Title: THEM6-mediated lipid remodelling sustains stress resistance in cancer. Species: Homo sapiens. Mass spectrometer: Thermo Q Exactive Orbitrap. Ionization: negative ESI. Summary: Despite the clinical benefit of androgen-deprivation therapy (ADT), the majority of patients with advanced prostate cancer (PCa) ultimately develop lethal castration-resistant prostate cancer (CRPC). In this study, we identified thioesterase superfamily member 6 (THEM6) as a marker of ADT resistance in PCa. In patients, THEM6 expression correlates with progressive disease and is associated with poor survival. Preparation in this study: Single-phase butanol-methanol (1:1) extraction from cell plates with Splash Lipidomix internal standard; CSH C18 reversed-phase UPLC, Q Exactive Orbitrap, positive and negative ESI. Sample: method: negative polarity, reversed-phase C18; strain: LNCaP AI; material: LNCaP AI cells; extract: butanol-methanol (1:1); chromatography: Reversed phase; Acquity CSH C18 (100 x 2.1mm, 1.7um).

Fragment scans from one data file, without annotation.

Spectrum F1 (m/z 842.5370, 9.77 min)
#mz,height
78.9588,18
96.9697,7
140.0121,2
152.9961,32
253.2172,2
255.2338,9
279.2320,3
281.2490,100
282.2513,2
283.2644,34
305.2489,4
307.2642,5
309.2807,16
311.2947,9
333.2800,11
337.3122,34
339.3270,9
365.3425,13
417.2431,2
473.3026,11
475.3201,2
480.3101,2
491.3125,5
501.3367,6
519.3477,2
744.5568,23
755.5618,24
782.6132,2

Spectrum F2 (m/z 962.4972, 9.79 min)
#mz,height
67.0447,3
78.9587,9
96.9696,32
172.8199,4
204.1141,4
216.9287,9
277.9420,4
281.2485,100
283.2658,42
309.2815,7
744.5583,41
864.5139,29

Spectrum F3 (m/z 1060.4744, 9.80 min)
#mz,height
78.9585,8
96.9696,29
123.8560,5
198.9178,23
211.8677,6
216.9284,48
281.0273,5
281.2484,100
283.2649,25
744.5535,43
745.2510,6
864.5161,60
869.9905,6

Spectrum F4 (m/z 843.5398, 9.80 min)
#mz,height
78.9587,9
96.9695,4
140.0121,6
152.9957,11
196.0374,4
255.2324,1
281.2487,100
282.2523,73
283.2644,30
284.2679,21
309.2796,2
310.2816,1
311.2961,2
312.2984,1
333.2793,1
337.3120,8
338.3143,3
339.3265,4
340.3300,2
365.3426,1
473.3011,1
474.3061,1
480.3089,4
481.3144,2
744.5605,2
745.5604,36
756.5626,7
795.2928,1

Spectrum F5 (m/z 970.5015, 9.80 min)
#mz,height
78.9590,10
87.8820,6
96.9696,16
164.9828,7
178.9095,7
198.9184,13
215.2266,7
301.2561,7
305.2491,70
307.2611,7
333.2806,100
436.2824,14
448.0700,8
752.5643,84
753.5823,13
772.2993,9
819.5134,10
832.9686,9
872.5259,33

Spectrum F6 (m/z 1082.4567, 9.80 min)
#mz,height
78.9586,17
96.9695,39
147.0977,10
198.9189,39
216.9281,22
281.2485,100
283.2634,42
300.8668,37
318.8740,19
474.8635,10
744.5593,38

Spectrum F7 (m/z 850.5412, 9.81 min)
#mz,height
78.9587,3
96.9697,5
196.0375,1
305.2492,52
306.2535,1
307.2657,6
333.2805,100
334.2838,3
418.2734,5
436.2833,10
446.3084,1
464.3147,6
752.5632,39
753.5679,3

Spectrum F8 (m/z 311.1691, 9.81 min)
#mz,height
91.3161,2
118.9226,1
183.0122,2
311.1691,100

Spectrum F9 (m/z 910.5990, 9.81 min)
#mz,height
78.9588,35
96.9697,100
295.0706,4
402.1997,3
450.4977,3
693.1395,3

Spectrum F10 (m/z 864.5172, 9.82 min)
#mz,height
64.0865,2
65.0874,2
74.9538,2
78.9587,3
96.9598,2
96.9697,10
223.7606,2
281.2487,100
283.2643,30
363.7628,2
429.3773,2
442.4616,2
613.0607,2
710.2242,2
744.5588,23
778.2130,2

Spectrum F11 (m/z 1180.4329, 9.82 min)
#mz,height
96.9697,21
109.0390,10
163.0012,11
216.9286,51
281.2490,100
283.2646,23
300.8680,17
309.7183,10
318.8763,46
336.8875,48
459.4762,14
609.9723,11
744.5600,65
864.5186,23
952.6564,13
966.4704,67
974.1777,15
1144.9318,14

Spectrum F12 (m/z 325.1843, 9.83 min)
#mz,height
113.0202,1
183.0120,1
204.1057,1
325.1845,100

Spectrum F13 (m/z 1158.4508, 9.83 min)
#mz,height
96.9695,11
158.0548,7
198.9172,28
201.8100,8
216.9286,100
269.8721,8
281.2484,50
283.2645,9
314.9068,17
540.2646,10
734.6041,9
744.5544,42
864.5206,78
1130.2318,11

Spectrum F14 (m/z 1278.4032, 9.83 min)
#mz,height
107.8690,16
197.2425,16
281.2502,57
300.8658,66
318.8770,92
336.8880,100
533.7752,16
543.3312,19
621.3484,19
744.5618,33
767.3131,19
966.4691,35
984.4727,32
1157.6355,23

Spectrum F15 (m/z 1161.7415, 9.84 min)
#mz,height
152.9960,100
253.2169,32
279.2328,19
281.2490,13
551.0064,10
731.2583,9
842.5719,10
1161.7375,13

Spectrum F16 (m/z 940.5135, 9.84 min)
#mz,height
78.9584,5
96.9696,24
194.1684,5
281.2488,100
283.2648,31
362.0129,5
394.1311,5
447.2952,6
557.1010,6
744.5559,59

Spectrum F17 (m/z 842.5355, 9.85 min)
#mz,height
78.9587,7
96.9695,7
140.0118,7
152.9955,2
171.8073,1
196.0382,2
216.0914,2
281.2488,97
282.2523,100
283.2592,48
284.2679,30
285.2712,10
340.3312,2
456.3675,1
480.3089,2
481.3125,2
482.3145,2
744.5595,5
745.5575,5
746.5641,53
767.7069,1

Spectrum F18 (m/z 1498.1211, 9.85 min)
#mz,height
239.7917,8
281.2487,88
283.2635,17
305.2487,13
333.2797,100
718.5187,8
744.5535,48
752.5631,51
884.4795,9

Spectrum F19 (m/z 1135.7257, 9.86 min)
#mz,height
78.9586,8
91.0360,4
152.9960,100
253.2173,28
279.2329,16
279.8736,4
281.2489,32
388.1007,5
389.2094,9
399.0941,5
407.2198,20
415.2308,5
671.4658,14
770.1886,4
879.4911,4
1054.9773,5
1120.0739,5
1135.7191,37

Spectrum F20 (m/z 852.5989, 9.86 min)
#mz,height
78.9587,26
96.9600,13
96.9696,100
305.2487,5
306.2526,4
333.2799,23
334.2847,30
335.2863,19
425.0916,3
542.7391,3
754.5720,26

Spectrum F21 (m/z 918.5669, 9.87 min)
#mz,height
69.9440,4
69.9483,4
122.8612,4
245.0875,5
295.2993,5
302.7311,5
303.2337,100
316.3854,5
337.3118,46
534.3522,6
807.4215,6
820.5839,26

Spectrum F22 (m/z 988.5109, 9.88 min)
#mz,height
78.9587,11
96.9695,16
218.9866,7
281.2481,100
296.3617,8
309.2794,56
616.3978,8
770.5673,50
890.5336,27

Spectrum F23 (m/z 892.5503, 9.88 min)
#mz,height
76.8710,7
78.9585,9
96.9696,29
247.0753,6
259.2426,9
262.8509,6
303.2329,100
311.2967,43
343.1301,6
364.9307,6
372.9917,6
595.4973,7
794.5756,36

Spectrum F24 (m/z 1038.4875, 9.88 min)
#mz,height
96.9695,22
155.1599,12
176.9363,16
194.9473,46
241.9547,13
281.2492,100
283.2637,22
303.2366,15
337.3094,30
392.1921,14
431.8584,13
527.2614,15
539.4495,16
582.0200,14
681.4377,16
744.5559,66

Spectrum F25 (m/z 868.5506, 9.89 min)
#mz,height
78.9587,4
96.9696,3
140.0117,3
152.9959,6
196.0371,1
279.2326,1
281.2487,100
282.2517,3
283.2648,1
307.2637,1
309.2804,44
337.3122,5
363.3256,1
365.3422,9
501.3387,1
506.3249,3
770.5734,22
771.5716,2
781.5773,6

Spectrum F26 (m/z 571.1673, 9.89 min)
#mz,height
65.0847,2
154.9678,1
319.0326,2
418.7874,3
473.1900,100
474.1921,7
491.2006,4
535.7823,2
571.1664,3

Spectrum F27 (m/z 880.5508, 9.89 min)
#mz,height
70.9693,8
77.0363,9
264.3189,9
281.2475,15
283.2641,21
305.2495,15
319.2639,100
432.9452,10
782.5761,21

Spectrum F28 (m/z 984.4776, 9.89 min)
#mz,height
78.9589,10
89.9717,10
91.9357,9
96.9695,16
169.8103,9
187.9386,9
281.2492,100
283.2651,19
394.1287,10
541.2209,11
744.5511,12

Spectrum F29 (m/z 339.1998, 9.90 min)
#mz,height
120.0951,2
135.0233,2
251.0806,2
300.1314,2
339.1999,100

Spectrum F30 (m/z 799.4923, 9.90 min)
#mz,height
78.9590,15
96.9606,16
96.9695,22
141.0903,13
152.9960,71
270.0695,12
281.2491,48
283.2646,100
306.7203,13
419.2573,28
701.5114,29

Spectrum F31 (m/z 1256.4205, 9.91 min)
#mz,height
96.9694,33
192.1056,31
198.9194,33
200.1089,28
216.9283,71
281.2491,67
314.9069,100
415.8948,33
463.1212,33
565.6044,28
584.2931,34
778.0500,39
864.5281,57

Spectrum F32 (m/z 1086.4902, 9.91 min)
#mz,height
78.9587,39
85.8629,5
96.9695,100
216.9288,31
281.2489,37
283.1536,6
343.2650,8
440.1686,7
522.4102,7
528.3282,7
613.2405,8
770.5713,10
890.5297,32

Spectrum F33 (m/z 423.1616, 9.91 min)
#mz,height
273.9326,4
297.1526,3
304.9215,4
325.1843,100
325.9655,8

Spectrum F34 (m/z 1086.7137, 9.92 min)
#mz,height
78.9587,38
96.9697,100
112.9496,4
198.9185,9
206.7878,4
216.9284,9
281.2494,37
309.2790,10
770.5754,15
890.5361,21

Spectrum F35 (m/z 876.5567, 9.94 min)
#mz,height
78.9588,19
83.0944,2
142.8179,3
160.1814,3
168.0432,37
331.2638,11
333.2803,100
334.2830,3
357.1601,3
408.3470,3
462.3019,11
689.5246,3
778.5801,33
815.6698,5
816.6707,30

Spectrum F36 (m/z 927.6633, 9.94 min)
#mz,height
78.9588,33
89.9998,5
92.8969,5
93.0313,5
96.9696,100
157.1851,6
369.8416,6
474.7075,8
815.6714,8
858.0401,6

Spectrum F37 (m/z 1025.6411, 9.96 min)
#mz,height
78.9587,31
87.9045,8
96.9697,100
210.2554,8
342.7918,8
540.4583,8
540.5557,10
577.5360,11
815.6652,11
906.1288,10
927.6641,15
977.1058,11

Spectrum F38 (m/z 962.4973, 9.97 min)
#mz,height
96.9696,65
246.8883,9
255.9631,11
266.8643,11
281.2486,100
283.2638,14
483.3499,12
587.3858,11
744.5521,16
764.1364,12
864.5110,13

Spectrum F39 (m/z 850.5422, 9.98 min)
#mz,height
280.1034,16
280.2592,17
305.2493,92
307.2651,20
333.2801,100
545.1236,18
647.4438,18
752.5634,35
790.6451,24

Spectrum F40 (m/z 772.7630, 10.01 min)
#mz,height
74.0968,15
96.9700,16
140.0124,14
281.2475,37
282.2523,28
283.2606,25
307.2646,85
308.2682,100
309.2726,39
380.7426,16
424.7962,23
442.8083,88
460.8182,26
478.8303,36

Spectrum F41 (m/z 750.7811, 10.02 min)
#mz,height
96.9696,17
420.8260,47
456.8472,100
488.4046,13
541.3304,13
572.8616,14

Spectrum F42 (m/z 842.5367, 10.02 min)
#mz,height
58.8902,3
78.9587,19
83.9241,3
109.8995,3
133.1068,4
152.9957,15
167.0484,4
253.2183,7
281.2488,100
283.2642,16
305.2485,44
339.3265,24
475.3148,5
744.5544,24
755.5590,7
782.6092,8

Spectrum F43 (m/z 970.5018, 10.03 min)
#mz,height
78.0660,3
78.9587,6
96.9697,22
198.9187,11
305.2493,100
306.9300,3
464.3143,15
752.5633,45
872.5228,25

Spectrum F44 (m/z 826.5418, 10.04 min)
#mz,height
96.9695,4
117.8422,3
119.8467,3
195.2086,3
218.7712,4
253.9593,4
281.2491,100
464.3136,6
503.7731,4
652.9420,4
728.5602,23

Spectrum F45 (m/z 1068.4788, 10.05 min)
#mz,height
78.9588,9
96.9697,34
158.8590,5
194.1266,7
198.9184,38
216.9288,48
305.2490,100
464.3141,7
670.7834,6
692.6469,6
752.5605,70
872.5217,80

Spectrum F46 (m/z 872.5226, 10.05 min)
#mz,height
78.9584,4
96.9698,5
112.8452,3
281.2496,6
305.2490,100
446.3029,3
464.3162,5
667.3210,3
741.0296,3
752.5644,22
812.6318,4

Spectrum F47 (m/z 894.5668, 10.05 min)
#mz,height
78.9585,7
96.9694,16
135.0975,4
152.9961,8
245.8681,4
279.2330,18
281.2486,57
307.2647,100
309.2797,34
335.2957,19
337.3126,9
365.3439,6
428.7338,4
517.2973,4
678.8419,4
796.5892,63

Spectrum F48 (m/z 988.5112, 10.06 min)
#mz,height
78.9586,9
96.9696,31
198.9178,21
283.2641,35
307.2643,100
417.0140,6
770.5803,45
841.5475,6
890.5405,11

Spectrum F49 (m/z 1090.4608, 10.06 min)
#mz,height
78.9586,6
96.9695,20
100.8960,5
116.9774,5
170.9865,6
198.9180,19
216.9277,10
300.8661,23
305.2489,100
318.8767,23
468.8978,6
752.5610,43
872.5226,8
974.4764,22

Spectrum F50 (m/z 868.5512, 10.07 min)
#mz,height
78.9585,7
96.9696,18
140.0120,4
152.9961,5
196.0373,2
279.2335,2
281.2494,5
283.2646,29
305.2491,1
307.2646,100
308.2655,4
309.2788,2
311.2969,1
339.3283,3
462.2978,1
480.3114,4
536.4353,1
604.9619,1
765.2396,1
770.5733,29
771.5763,2
781.5757,2

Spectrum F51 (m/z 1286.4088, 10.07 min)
#mz,height
96.9700,52
110.8922,13
145.9747,12
216.9285,48
300.8659,69
305.2496,81
318.8768,100
336.8874,88
465.7868,15
507.1042,14
752.5610,67
872.5161,23
974.4738,26
992.4812,26
